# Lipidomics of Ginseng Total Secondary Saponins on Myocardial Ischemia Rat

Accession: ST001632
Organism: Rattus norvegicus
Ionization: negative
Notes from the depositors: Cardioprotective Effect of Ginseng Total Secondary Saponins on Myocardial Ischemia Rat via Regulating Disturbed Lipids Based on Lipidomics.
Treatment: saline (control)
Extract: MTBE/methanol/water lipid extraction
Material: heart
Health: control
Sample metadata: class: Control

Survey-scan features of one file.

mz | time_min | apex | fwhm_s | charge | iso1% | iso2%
447.251 | 7.84 | 9.2e4 | 9 | - | - | -
966.581 | 7.84 | 6.2e4 | 6 | 1 | 41 | 13
1010.571 | 7.84 | 4.7e4 | 12 | 1 | 49 | -
1006.539 | 7.84 | 3.6e4 | 10 | 1 | 53 | -
998.549 | 7.84 | 3.3e4 | 6 | 1 | 53 | 15
978.602 | 7.86 | 3.9e4 | 8 | 1 | 50 | -
942.582 | 7.86 | 3.2e4 | 7 | 1 | 53 | 29
539.238 | 7.86 | 2.4e4 | 8 | 1 | 28 | -
1035.660 | 7.86 | 1.6e4 | 6 | - | - | -
483.272 | 7.87 | 3.6e5 | 9 | 1 | 24 | -
981.545 | 7.87 | 3.6e4 | 11 | - | - | -
515.238 | 7.87 | 1.8e4 | 8 | - | - | -
558.283 | 7.89 | 9.9e4 | 18 | 1 | 27 | -
590.345 | 7.89 | 8.1e4 | 7 | 1 | 32 | 4
967.551 | 7.89 | 5.9e4 | 8 | 1 | 45 | 11
614.345 | 7.91 | 5.7e4 | 8 | 1 | 36 | -
551.259 | 7.91 | 2.7e4 | 8 | 1 | 26 | -
957.547 | 7.91 | 2.2e4 | 9 | 1 | 58 | 19
900.537 | 7.91 | 1.5e4 | 8 | 1 | 58 | -
993.566 | 7.92 | 5.9e4 | 9 | 1 | 53 | 16
936.557 | 7.92 | 3.9e4 | 6 | 1 | 46 | 15
924.536 | 7.92 | 2.7e4 | 16 | 1 | 47 | -
453.281 | 7.92 | 2.1e4 | 7 | - | - | -
520.265 | 7.94 | 2.6e4 | 7 | - | - | -
982.549 | 7.94 | 1.8e4 | 10 | - | - | -
979.578 | 7.96 | 4.7e4 | 5 | 1 | 44 | 15
905.563 | 7.96 | 3.5e4 | 6 | 1 | 50 | -
502.293 | 7.96 | 1.9e4 | 5 | - | - | -
509.279 | 7.96 | 1.5e4 | 6 | - | - | -
526.293 | 7.97 | 3.7e5 | 7 | 1 | 29 | 4
962.573 | 7.97 | 6.3e4 | 7 | 1 | 55 | 11
594.280 | 7.97 | 2.6e4 | 7 | 1 | 30 | -
1053.593 | 7.97 | 2.1e4 | 6 | 1 | 49 | -
522.283 | 7.97 | 1.7e4 | 8 | 1 | 23 | -
509.288 | 7.99 | 7.4e5 | 8 | 1 | 24 | 2
1019.583 | 7.99 | 9.2e4 | 7 | 1 | 54 | 18
1036.588 | 7.99 | 6.2e4 | 6 | 1 | 60 | 18
1021.625 | 8.01 | 3.7e4 | 10 | 1 | 61 | 17
577.275 | 8.02 | 4.5e4 | 10 | 1 | 28 | -
497.267 | 8.02 | 3.1e4 | 3 | 1 | 31 | -
1007.562 | 8.02 | 1.6e4 | 11 | 1 | 57 | -
1004.619 | 8.04 | 1.7e5 | 9 | 1 | 52 | 16
1072.607 | 8.04 | 1.9e4 | 7 | 1 | 53 | -
540.329 | 8.06 | 1.7e6 | 7 | 1 | 24 | 2
1035.662 | 8.06 | 1.3e5 | 6 | 1 | 58 | 18
608.317 | 8.06 | 9.0e4 | 7 | 1 | 28 | 4
992.599 | 8.06 | 2.4e4 | 6 | 1 | 51 | -
1103.650 | 8.06 | 1.8e4 | 6 | 1 | 73 | -
480.309 | 8.07 | 1.9e4 | 6 | 1 | 24 | -
1061.677 | 8.09 | 8.1e4 | 6 | 1 | 55 | 19
584.298 | 8.09 | 1.6e4 | 8 | 1 | 42 | -
566.345 | 8.11 | 1.0e6 | 9 | 1 | 25 | 3
947.610 | 8.11 | 1.2e5 | 7 | 1 | 58 | 16
1087.693 | 8.12 | 3.7e4 | 7 | 1 | 56 | 19
1047.640 | 8.12 | 2.3e4 | 7 | 1 | 56 | -
980.580 | 8.14 | 1.6e4 | 14 | 1 | 23 | -
905.563 | 8.16 | 1.6e5 | 6 | 1 | 42 | 12
973.625 | 8.16 | 1.5e5 | 7 | 1 | 52 | 15
1030.635 | 8.16 | 9.1e4 | 8 | 1 | 49 | 17
520.265 | 8.16 | 4.0e4 | 7 | 1 | 24 | -
984.553 | 8.16 | 1.8e4 | 7 | 1 | 56 | -
927.544 | 8.16 | 1.5e4 | 5 | - | - | -
452.278 | 8.17 | 1.8e5 | 8 | 1 | 25 | -
962.572 | 8.17 | 1.7e5 | 7 | 1 | 51 | 15
509.287 | 8.19 | 9.5e5 | 8 | 1 | 26 | 3
876.536 | 8.19 | 1.1e5 | 7 | 1 | 43 | 14
1019.582 | 8.19 | 1.0e5 | 7 | 1 | 56 | 18
933.545 | 8.20 | 1.9e5 | 7 | 1 | 51 | 14
931.578 | 8.22 | 7.0e4 | 7 | 1 | 46 | 13
988.587 | 8.24 | 9.5e4 | 6 | 1 | 51 | 15
1010.570 | 8.24 | 1.6e4 | 6 | 1 | 46 | -
847.509 | 8.25 | 2.1e5 | 8 | 1 | 45 | 11
526.293 | 8.25 | 1.1e5 | 14 | 1 | 30 | -
546.281 | 8.25 | 5.2e4 | 8 | 1 | 26 | -
478.286 | 8.25 | 3.7e4 | 9 | 1 | 26 | -
902.551 | 8.27 | 2.4e5 | 7 | 1 | 49 | 14
957.593 | 8.27 | 2.1e5 | 6 | 1 | 49 | 13
423.251 | 8.27 | 1.5e5 | 8 | 1 | 25 | -
1005.593 | 8.27 | 3.8e4 | 6 | 1 | 60 | -
950.551 | 8.27 | 2.5e4 | 6 | 1 | 57 | -
491.238 | 8.27 | 2.3e4 | 9 | 1 | 21 | -
924.534 | 8.29 | 3.5e4 | 9 | 1 | 38 | -
510.283 | 8.29 | 2.5e4 | 9 | - | - | -
423.246 | 8.30 | 2.2e4 | 7 | 1 | 27 | -
1101.755 | 8.30 | 1.9e4 | 13 | 1 | 76 | 24
999.640 | 8.32 | 1.4e5 | 12 | 1 | 58 | 17
944.598 | 8.32 | 1.0e5 | 7 | 1 | 51 | 16
616.360 | 8.32 | 4.9e4 | 7 | 1 | 27 | 9
1087.694 | 8.34 | 4.6e4 | 6 | 1 | 57 | 20
566.345 | 8.35 | 8.2e5 | 8 | 1 | 28 | -
634.332 | 8.35 | 5.6e4 | 7 | 1 | 31 | -
506.325 | 8.35 | 2.2e4 | 8 | 1 | 33 | -
1049.656 | 8.37 | 3.3e4 | 9 | 1 | 64 | 21
497.267 | 8.37 | 3.2e4 | 8 | 1 | 30 | -
826.557 | 8.39 | 2.4e4 | 29 | 1 | 49 | -
1007.608 | 8.42 | 8.7e4 | 10 | 1 | 59 | 18
592.361 | 8.42 | 2.7e4 | 8 | 1 | 28 | -
478.293 | 8.44 | 8.4e5 | 5 | 1 | 21 | 2
853.576 | 8.44 | 4.3e4 | 38 | 1 | 49 | -
479.289 | 8.44 | 1.8e4 | 7 | - | - | -
957.593 | 8.46 | 3.6e5 | 7 | 1 | 50 | 13
546.280 | 8.46 | 1.2e5 | 8 | 1 | 27 | 4
979.574 | 8.46 | 4.8e4 | 7 | 1 | 56 | 17
740.491 | 8.46 | 4.7e4 | 43 | 1 | 39 | -
928.567 | 8.51 | 1.2e5 | 7 | 1 | 49 | 13
950.548 | 8.51 | 2.8e4 | 6 | 1 | 49 | 10
517.254 | 8.54 | 3.8e4 | 11 | 1 | 24 | -
528.309 | 8.56 | 5.0e5 | 7 | 1 | 27 | 3
449.267 | 8.56 | 1.8e5 | 7 | 1 | 27 | 3
899.540 | 8.56 | 1.3e5 | 6 | 1 | 43 | 11
978.582 | 8.56 | 8.9e4 | 6 | 1 | 49 | 14
596.296 | 8.56 | 3.9e4 | 8 | 1 | 30 | -
1057.624 | 8.56 | 2.3e4 | 6 | 1 | 57 | 21
1000.564 | 8.56 | 2.1e4 | 6 | 1 | 58 | -
921.523 | 8.56 | 2.0e4 | 7 | 1 | 50 | 17
536.299 | 8.58 | 5.1e4 | 17 | 1 | 29 | -
554.345 | 8.59 | 5.1e4 | 9 | 1 | 23 | 3
592.361 | 8.63 | 2.4e4 | 9 | 1 | 27 | -
1049.594 | 8.63 | 2.1e4 | 9 | 1 | 48 | 15
949.557 | 8.63 | 1.7e4 | 7 | 1 | 40 | -
599.319 | 8.65 | 3.2e5 | 9 | 1 | 29 | 4
499.283 | 8.67 | 6.5e4 | 9 | 1 | 31 | 4
667.307 | 8.67 | 3.4e4 | 8 | 1 | 31 | 6
466.294 | 8.72 | 1.5e4 | 9 | 1 | 26 | -
524.300 | 8.76 | 8.8e4 | 8 | 1 | 29 | 3
546.282 | 8.76 | 1.8e4 | 9 | - | - | -
511.305 | 8.98 | 3.2e4 | 7 | 1 | 22 | -
481.313 | 8.99 | 2.9e4 | 7 | 1 | 9 | -
961.628 | 9.01 | 1.6e4 | 7 | 1 | 54 | -
836.587 | 9.03 | 1.9e4 | 39 | - | - | -
763.532 | 9.07 | 4.0e4 | 10 | 1 | 50 | 11
738.535 | 9.09 | 5.9e4 | 7 | - | - | -
568.339 | 9.09 | 4.2e4 | 5 | 1 | 32 | 6
704.336 | 9.09 | 3.5e4 | 8 | 1 | 30 | -
739.531 | 9.10 | 2.6e5 | 7 | 1 | 43 | 10
636.349 | 9.10 | 2.4e5 | 8 | 1 | 29 | 4
723.502 | 9.10 | 2.3e4 | 19 | 1 | 40 | -
568.361 | 9.12 | 2.7e6 | 8 | 1 | 28 | 3
1159.714 | 9.12 | 2.5e4 | 7 | 1 | 55 | -
715.531 | 9.14 | 5.3e5 | 7 | 1 | 45 | 10
1091.726 | 9.14 | 2.2e5 | 7 | 1 | 58 | 21
714.535 | 9.14 | 1.3e5 | 7 | 1 | 16 | -
585.351 | 9.14 | 2.2e4 | 9 | 1 | 30 | -
508.340 | 9.15 | 4.5e4 | 8 | 1 | 29 | -
960.631 | 9.15 | 1.7e4 | 5 | - | - | -
1003.671 | 9.17 | 3.4e5 | 6 | 1 | 50 | 15
1071.660 | 9.17 | 3.5e4 | 6 | 1 | 51 | 16
480.309 | 9.19 | 9.4e5 | 9 | 1 | 22 | 1
826.558 | 9.19 | 2.1e4 | 47 | 1 | 51 | -
616.283 | 9.19 | 1.8e4 | 9 | - | - | -
853.576 | 9.20 | 3.4e4 | 20 | 1 | 51 | 12
918.583 | 9.20 | 3.4e4 | 6 | 1 | 38 | -
961.623 | 9.22 | 4.1e5 | 7 | 1 | 53 | 14
548.296 | 9.22 | 8.3e4 | 8 | 1 | 29 | -
983.606 | 9.22 | 4.5e4 | 8 | 1 | 57 | -
974.645 | 9.22 | 4.0e4 | 11 | 1 | 49 | 16
889.556 | 9.22 | 1.8e4 | 8 | 1 | 42 | -
480.812 | 9.22 | 1.8e4 | 6 | - | - | -
740.492 | 9.24 | 4.5e4 | 45 | 1 | 42 | -
932.597 | 9.27 | 3.9e5 | 7 | 1 | 47 | 13
954.579 | 9.27 | 6.0e4 | 8 | 1 | 44 | 13
466.299 | 9.27 | 1.8e4 | 6 | 2 | 43 | -
482.316 | 9.27 | 1.7e4 | 7 | - | - | -
451.282 | 9.30 | 7.8e5 | 8 | 1 | 22 | 2
903.571 | 9.30 | 5.6e5 | 8 | 1 | 46 | 12
538.314 | 9.30 | 4.5e4 | 11 | 1 | 24 | -
990.603 | 9.30 | 2.3e4 | 7 | 1 | 48 | 22
451.786 | 9.30 | 2.2e4 | 7 | - | - | -
925.553 | 9.32 | 6.9e4 | 8 | 1 | 53 | 17
993.541 | 9.32 | 1.5e4 | 8 | 1 | 43 | -
519.270 | 9.35 | 1.3e5 | 10 | 1 | 25 | -
594.376 | 9.35 | 2.1e4 | 8 | 1 | 39 | -
587.257 | 9.37 | 2.1e4 | 10 | 1 | 24 | -
556.340 | 9.39 | 1.6e4 | 6 | 1 | 31 | -
506.325 | 9.41 | 3.4e4 | 8 | 1 | 27 | -
667.532 | 9.59 | 3.3e5 | 8 | 1 | 38 | 8
666.536 | 9.59 | 7.3e4 | 8 | 1 | 20 | 3
735.520 | 9.59 | 1.8e4 | 8 | 1 | 51 | -
582.378 | 9.61 | 3.6e4 | 14 | 1 | 35 | -
693.548 | 9.66 | 3.1e4 | 9 | 1 | 43 | 9
494.326 | 9.70 | 2.1e4 | 15 | 1 | 31 | -
718.567 | 9.81 | 1.3e5 | 9 | 1 | 17 | 5
787.551 | 9.81 | 2.9e4 | 7 | 1 | 47 | 14
804.541 | 9.81 | 1.9e4 | 7 | 1 | 46 | 10
719.563 | 9.83 | 6.4e5 | 8 | 1 | 41 | 9
596.394 | 10.06 | 1.8e4 | 10 | 1 | 35 | -
758.403 | 10.32 | 4.6e4 | 8 | 1 | 50 | 11
712.397 | 10.32 | 3.3e4 | 7 | 1 | 43 | -
776.413 | 10.35 | 4.6e4 | 9 | 1 | 38 | 11
844.402 | 10.35 | 1.6e4 | 7 | 1 | 45 | -
766.384 | 10.37 | 1.7e4 | 8 | 1 | 37 | 31
740.492 | 10.43 | 1.2e5 | 8 | 1 | 33 | 8
853.577 | 10.43 | 7.2e4 | 8 | 1 | 44 | 12
826.558 | 10.43 | 6.3e4 | 8 | 1 | 46 | 33
723.594 | 10.45 | 1.5e6 | 4 | 1 | 44 | 9
722.598 | 10.45 | 3.1e5 | 4 | 1 | 4 | -
713.473 | 10.45 | 8.9e4 | 5 | 1 | 35 | 33
728.625 | 10.45 | 3.1e4 | 4 | 1 | 46 | -
455.319 | 10.46 | 2.0e4 | 7 | 1 | 25 | -
457.298 | 10.48 | 2.7e4 | 7 | 1 | 20 | -
750.389 | 10.52 | 1.8e5 | 6 | 1 | 47 | 30
777.408 | 10.52 | 8.5e4 | 5 | 1 | 46 | 10
799.429 | 10.52 | 4.0e4 | 6 | 1 | 48 | 14
828.406 | 10.52 | 3.7e4 | 5 | 1 | 45 | -
524.277 | 10.52 | 1.9e4 | 6 | 1 | 33 | -
760.417 | 10.54 | 7.2e5 | 6 | 1 | 39 | 9
714.412 | 10.54 | 2.1e5 | 10 | 1 | 40 | 9
812.411 | 10.59 | 2.2e4 | 7 | 1 | 46 | -
744.421 | 10.60 | 8.1e6 | 6 | 1 | 45 | 10
698.417 | 10.60 | 2.4e6 | 6 | 1 | 42 | 9
734.394 | 10.60 | 3.7e5 | 6 | 1 | 44 | 33
761.412 | 10.60 | 1.2e5 | 6 | 1 | 46 | 9
508.282 | 10.60 | 6.2e4 | 6 | 1 | 29 | -
783.434 | 10.60 | 4.7e4 | 8 | 1 | 49 | 11
699.405 | 10.60 | 3.0e4 | 8 | 1 | 26 | -
745.444 | 10.60 | 2.4e4 | 6 | 1 | 21 | -
745.456 | 10.60 | 2.4e4 | 6 | 1 | 26 | -
954.660 | 10.60 | 2.0e4 | 6 | 1 | 43 | -
758.439 | 10.62 | 1.8e4 | 6 | 1 | 42 | -
555.311 | 10.71 | 2.6e4 | 5 | 1 | 18 | -
947.509 | 10.72 | 1.6e4 | 12 | 1 | 60 | -
923.504 | 10.74 | 9.2e5 | 12 | 1 | 47 | 13
723.502 | 10.74 | 1.9e5 | 5 | 1 | 35 | 9
826.558 | 10.74 | 1.6e5 | 9 | 1 | 41 | 29
836.586 | 10.74 | 9.9e4 | 6 | 1 | 42 | 7
939.641 | 10.74 | 3.0e4 | 7 | 1 | 53 | 30
481.296 | 10.74 | 1.5e4 | 5 | - | - | -
740.492 | 10.76 | 2.3e5 | 10 | 1 | 33 | 7
853.576 | 10.76 | 1.9e5 | 7 | 1 | 43 | 9
713.473 | 10.76 | 1.4e5 | 10 | 1 | 38 | 32
966.661 | 10.76 | 3.6e4 | 7 | 1 | 53 | 15
461.752 | 10.78 | 3.1e4 | 13 | 2 | 49 | -
1013.477 | 10.81 | 2.2e4 | 13 | 1 | 53 | 12
945.487 | 10.83 | 9.8e4 | 13 | 1 | 46 | 11
949.523 | 10.96 | 1.5e4 | 11 | 1 | 55 | -
772.454 | 11.01 | 1.9e4 | 9 | 1 | 48 | -
925.524 | 11.05 | 3.6e4 | 8 | 1 | 50 | 16
861.469 | 11.07 | 3.5e4 | 11 | 1 | 51 | -
723.502 | 11.10 | 5.9e4 | 7 | 1 | 39 | -
419.295 | 11.12 | 9.3e4 | 5 | 1 | 35 | -
713.473 | 11.14 | 1.6e5 | 13 | 1 | 33 | 26
826.558 | 11.14 | 1.1e5 | 10 | 1 | 42 | 31
945.486 | 11.16 | 9.6e4 | 6 | 1 | 47 | 12
673.395 | 11.16 | 2.1e4 | 6 | 1 | 42 | -
1013.474 | 11.16 | 2.1e4 | 5 | 1 | 40 | -
923.504 | 11.18 | 1.2e6 | 8 | 1 | 45 | 11
837.469 | 11.19 | 7.9e4 | 7 | 1 | 45 | 12
461.752 | 11.19 | 4.5e4 | 8 | 2 | 48 | -
740.492 | 11.21 | 2.4e5 | 10 | 1 | 38 | 8
911.484 | 11.21 | 4.5e4 | 9 | 1 | 54 | 9
939.641 | 11.21 | 3.5e4 | 8 | 1 | 49 | 31
895.471 | 11.21 | 1.6e4 | 5 | 1 | 56 | -
853.576 | 11.23 | 1.9e5 | 9 | 1 | 45 | 10
966.661 | 11.23 | 4.4e4 | 7 | 1 | 43 | 18
887.486 | 11.24 | 4.5e4 | 11 | 1 | 54 | 15
864.454 | 11.24 | 1.7e4 | 15 | - | - | -
867.497 | 11.24 | 1.5e4 | 14 | - | - | -
863.463 | 11.26 | 1.2e5 | 5 | - | - | -
879.476 | 11.26 | 7.2e4 | 5 | 1 | 54 | 11
863.405 | 11.26 | 2.0e4 | 15 | 1 | 54 | -
863.573 | 11.26 | 1.7e4 | 15 | 1 | 53 | 17
885.466 | 11.29 | 1.8e5 | 23 | 1 | 48 | 10
863.482 | 11.31 | 4.5e6 | 15 | 1 | 48 | 12
431.742 | 11.33 | 1.5e5 | 15 | 2 | 50 | -
431.747 | 11.33 | 3.9e4 | 15 | 2 | 49 | -
954.457 | 11.33 | 1.6e4 | 22 | - | - | -
953.454 | 11.41 | 3.4e4 | 26 | - | - | -
762.508 | 11.50 | 2.3e4 | 10 | 1 | 51 | -
889.499 | 11.52 | 9.1e4 | 10 | 1 | 49 | 15
817.502 | 11.54 | 2.2e4 | 7 | 1 | 56 | -
849.468 | 11.55 | 1.2e5 | 11 | 1 | 45 | 12
564.344 | 11.57 | 4.2e4 | 5 | 1 | 31 | -
871.450 | 11.57 | 1.5e4 | 12 | 1 | 44 | 11
639.411 | 11.59 | 8.0e4 | 5 | 1 | 36 | 7
925.521 | 11.59 | 7.1e4 | 8 | 1 | 52 | 13
740.493 | 11.66 | 1.5e5 | 8 | 1 | 36 | 8
713.473 | 11.66 | 1.4e5 | 7 | 1 | 37 | 29
853.576 | 11.66 | 1.3e5 | 6 | 1 | 44 | 10
966.662 | 11.66 | 1.8e4 | 6 | 1 | 66 | 14
826.558 | 11.68 | 1.2e5 | 6 | - | - | -
828.554 | 11.68 | 3.7e4 | 6 | 1 | 46 | 11
939.642 | 11.68 | 3.2e4 | 12 | 1 | 60 | 29
573.358 | 11.68 | 2.7e4 | 4 | - | - | -
738.508 | 11.70 | 1.4e5 | 5 | 1 | 44 | 12
788.524 | 11.70 | 4.0e4 | 7 | 1 | 54 | 19
941.703 | 11.70 | 1.6e4 | 10 | - | - | -
723.503 | 11.72 | 3.5e4 | 12 | 1 | 40 | 11
817.502 | 11.72 | 3.2e4 | 5 | 1 | 36 | -
665.427 | 11.72 | 2.3e4 | 4 | 1 | 50 | -
830.497 | 11.73 | 3.0e4 | 6 | 1 | 53 | -
869.533 | 11.73 | 2.8e4 | 5 | 1 | 52 | 16
865.499 | 11.75 | 8.1e5 | 6 | 1 | 46 | 11
887.482 | 11.75 | 9.2e4 | 7 | 1 | 47 | 8
714.508 | 11.75 | 6.1e4 | 6 | 1 | 46 | 8
784.492 | 11.75 | 6.1e4 | 6 | 1 | 49 | 17
857.517 | 11.75 | 5.8e4 | 5 | 1 | 38 | 15
937.521 | 11.75 | 4.9e4 | 5 | 1 | 46 | 12
432.750 | 11.75 | 3.2e4 | 6 | 2 | 48 | -
806.498 | 11.75 | 3.1e4 | 4 | - | - | -
922.560 | 11.75 | 2.4e4 | 5 | 1 | 68 | 17
1062.460 | 11.75 | 1.7e4 | 5 | 1 | 58 | 49
432.243 | 11.75 | 1.7e4 | 6 | - | - | -
955.470 | 11.75 | 1.7e4 | 8 | 1 | 44 | -
839.484 | 11.75 | 1.7e4 | 14 | - | - | -
764.524 | 11.77 | 1.2e5 | 6 | 1 | 52 | 13
891.515 | 11.77 | 8.7e4 | 6 | 1 | 48 | 16
848.544 | 11.77 | 8.5e4 | 6 | 1 | 56 | 14
924.508 | 11.77 | 4.8e4 | 5 | - | - | -
836.586 | 11.77 | 3.8e4 | 12 | 1 | 41 | -
768.495 | 11.77 | 3.0e4 | 7 | - | - | -
916.534 | 11.77 | 2.9e4 | 6 | 1 | 47 | -
822.529 | 11.77 | 2.7e4 | 6 | 1 | 42 | -
790.540 | 11.77 | 2.5e4 | 4 | 1 | 45 | -
601.254 | 11.77 | 2.3e4 | 6 | 1 | 29 | -
1060.464 | 11.77 | 1.7e4 | 5 | - | - | -
863.436 | 11.77 | 1.7e4 | 6 | - | - | -
574.360 | 11.77 | 1.5e4 | 6 | - | - | -
844.512 | 11.78 | 2.3e5 | 5 | 1 | 53 | 14
819.518 | 11.78 | 1.2e5 | 4 | 1 | 47 | 10
881.518 | 11.78 | 7.3e4 | 9 | 1 | 53 | 14
745.550 | 11.78 | 4.8e4 | 5 | 1 | 44 | -
743.487 | 11.78 | 4.6e4 | 4 | 1 | 39 | 10
531.350 | 11.78 | 4.5e4 | 5 | 1 | 37 | -
793.503 | 11.78 | 4.4e4 | 6 | 1 | 34 | -
575.357 | 11.78 | 3.7e4 | 5 | 1 | 29 | -
834.507 | 11.78 | 2.5e4 | 5 | 1 | 58 | -
943.701 | 11.78 | 2.5e4 | 5 | 1 | 58 | -
851.484 | 11.78 | 1.9e4 | 5 | 1 | 54 | 14
942.705 | 11.78 | 1.8e4 | 6 | - | - | -
740.524 | 11.80 | 5.5e4 | 4 | 1 | 41 | 6
615.390 | 11.82 | 8.8e4 | 5 | 1 | 37 | 7
763.469 | 11.82 | 2.1e4 | 3 | 1 | 37 | 68
769.501 | 11.85 | 9.0e5 | 6 | 1 | 43 | 10
877.499 | 11.85 | 3.9e5 | 6 | 1 | 46 | 12
898.560 | 11.85 | 9.0e4 | 5 | 1 | 53 | 15
837.489 | 11.85 | 5.1e4 | 5 | 1 | 45 | 11
806.497 | 11.87 | 2.5e4 | 6 | 1 | 52 | 17
736.492 | 11.89 | 2.1e4 | 6 | 1 | 35 | -
874.558 | 11.91 | 8.7e5 | 6 | 1 | 50 | 14
942.547 | 11.91 | 6.4e4 | 6 | 1 | 54 | 16
798.528 | 11.91 | 4.2e4 | 5 | 1 | 48 | -
437.280 | 11.91 | 3.0e4 | 8 | 2 | 61 | -
760.492 | 11.93 | 2.4e4 | 12 | 1 | 47 | -
857.517 | 11.94 | 1.3e5 | 6 | 1 | 45 | 11
774.529 | 11.94 | 3.8e4 | 6 | 1 | 42 | -
771.519 | 11.94 | 2.8e4 | 4 | 1 | 51 | -
810.507 | 11.94 | 2.2e4 | 7 | 1 | 48 | -
796.512 | 11.96 | 3.4e4 | 4 | 1 | 51 | -
892.532 | 11.96 | 2.0e4 | 7 | 1 | 58 | -
824.544 | 11.98 | 1.9e5 | 6 | 1 | 48 | -
833.518 | 11.98 | 5.9e4 | 5 | 1 | 42 | 14
786.507 | 12.00 | 4.8e5 | 6 | 1 | 46 | 12
883.533 | 12.00 | 2.0e5 | 6 | 1 | 46 | 13
854.495 | 12.00 | 5.5e4 | 6 | 1 | 51 | 12
800.544 | 12.01 | 1.1e5 | 7 | 1 | 48 | 13
859.534 | 12.03 | 8.8e4 | 6 | 1 | 49 | 13
918.548 | 12.03 | 7.6e4 | 7 | 1 | 58 | 16
876.576 | 12.03 | 5.8e4 | 6 | 1 | 56 | 16
820.513 | 12.03 | 4.9e4 | 8 | 1 | 45 | 16
425.285 | 12.03 | 2.4e4 | 6 | 2 | 43 | -
719.487 | 12.03 | 2.0e4 | 6 | 1 | 47 | -
850.558 | 12.05 | 2.8e6 | 6 | 1 | 51 | 13
425.280 | 12.05 | 8.7e4 | 7 | 2 | 58 | -
840.531 | 12.05 | 1.7e4 | 7 | 1 | 48 | -
413.279 | 12.07 | 5.6e4 | 3 | 2 | 76 | -
846.529 | 12.07 | 3.7e4 | 6 | 1 | 60 | 17
826.558 | 12.08 | 2.4e6 | 5 | 1 | 45 | 11
745.502 | 12.08 | 1.4e5 | 6 | 1 | 39 | 9
894.547 | 12.08 | 7.8e4 | 6 | 1 | 49 | 13
736.492 | 12.08 | 2.0e4 | 7 | 1 | 46 | -
766.539 | 12.08 | 1.6e4 | 7 | 1 | 46 | -
812.544 | 12.10 | 5.0e4 | 5 | 1 | 44 | 11
413.285 | 12.10 | 2.0e4 | 5 | 2 | 40 | -
771.518 | 12.12 | 7.3e4 | 6 | 1 | 38 | -
871.534 | 12.12 | 1.6e4 | 6 | 1 | 39 | -
827.542 | 12.12 | 1.5e4 | 8 | - | - | -
796.513 | 12.13 | 4.1e4 | 7 | 1 | 47 | -
788.544 | 12.13 | 3.1e4 | 6 | 1 | 52 | -
830.494 | 12.13 | 1.6e4 | 13 | - | - | -
822.528 | 12.15 | 4.0e4 | 7 | 1 | 45 | -
909.550 | 12.15 | 3.2e4 | 6 | 1 | 60 | -
815.552 | 12.15 | 2.0e4 | 6 | 1 | 49 | -
851.517 | 12.15 | 1.6e4 | 8 | - | - | -
850.584 | 12.15 | 1.5e4 | 3 | - | - | -
747.565 | 12.17 | 4.8e5 | 6 | 1 | 41 | 9
834.528 | 12.17 | 1.7e5 | 7 | 1 | 56 | 16
772.511 | 12.17 | 4.7e4 | 5 | 1 | 39 | 8
733.502 | 12.17 | 2.0e4 | 4 | 1 | 50 | -
738.507 | 12.18 | 3.5e5 | 6 | 1 | 40 | 10
876.575 | 12.18 | 1.4e5 | 7 | 1 | 55 | 15
798.528 | 12.18 | 5.3e4 | 5 | 1 | 43 | -
885.548 | 12.20 | 1.5e6 | 6 | 1 | 51 | 13
442.774 | 12.20 | 5.5e4 | 5 | 2 | 53 | -
953.536 | 12.20 | 1.8e4 | 5 | - | - | -
861.549 | 12.22 | 1.5e5 | 9 | 1 | 47 | 12
773.580 | 12.22 | 3.1e4 | 7 | 1 | 41 | -
751.530 | 12.22 | 1.6e4 | 11 | - | - | -
815.505 | 12.23 | 3.8e4 | 6 | 1 | 42 | -
762.506 | 12.27 | 6.7e5 | 8 | 1 | 45 | 10
747.497 | 12.27 | 8.8e4 | 7 | 1 | 28 | 15
